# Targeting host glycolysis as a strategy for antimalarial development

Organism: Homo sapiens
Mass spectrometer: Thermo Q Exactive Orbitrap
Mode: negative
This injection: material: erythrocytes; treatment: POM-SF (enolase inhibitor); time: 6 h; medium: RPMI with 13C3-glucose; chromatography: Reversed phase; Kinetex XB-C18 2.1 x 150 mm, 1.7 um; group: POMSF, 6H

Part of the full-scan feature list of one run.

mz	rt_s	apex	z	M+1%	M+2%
226.986	74	1.8e6	-	-	-
161.099	74	9.9e5	1	7	3
227.985	74	2.5e5	1	9	-
228.983	74	1.7e5	-	-	-
136.039	74	1.3e5	-	-	-
238.071	74	9.9e4	-	-	-
261.025	74	4.8e4	-	-	-
162.099	74	4.5e4	-	-	-
291.003	74	4.4e4	-	-	-
107.015	74	2.8e4	-	-	-
305.197	74	2.7e4	-	-	-
294.974	74	2.4e4	-	-	-
506.195	74	2.3e4	-	-	-
163.078	74	2.1e4	-	-	-
339.002	74	1.9e4	-	-	-
242.175	74	1.9e4	-	-	-
342.000	74	1.9e4	-	-	-
211.133	74	1.7e4	-	-	-
149.935	74	4.0e4	-	-	-
163.839	74	2.3e4	-	-	-
134.893	75	3.1e6	-	-	-
115.919	75	1.2e6	-	-	-
136.890	75	1.0e6	-	-	-
135.893	75	3.5e5	1	5	32
130.943	75	2.9e5	-	-	-
132.899	75	1.4e5	-	-	-
116.919	75	1.3e5	-	-	-
163.951	75	1.1e5	-	-	-
207.941	75	9.1e4	-	-	-
132.922	75	6.8e4	-	-	-
113.925	75	5.7e4	-	-	-
100.932	75	5.2e4	-	-	-
206.944	75	4.9e4	-	-	-
150.888	75	4.3e4	-	-	-
90.932	75	3.6e4	-	-	-
131.943	75	3.3e4	-	-	-
210.060	75	3.2e4	-	-	-
144.922	75	3.1e4	-	-	-
138.888	75	3.0e4	-	-	-
106.927	75	3.0e4	-	-	-
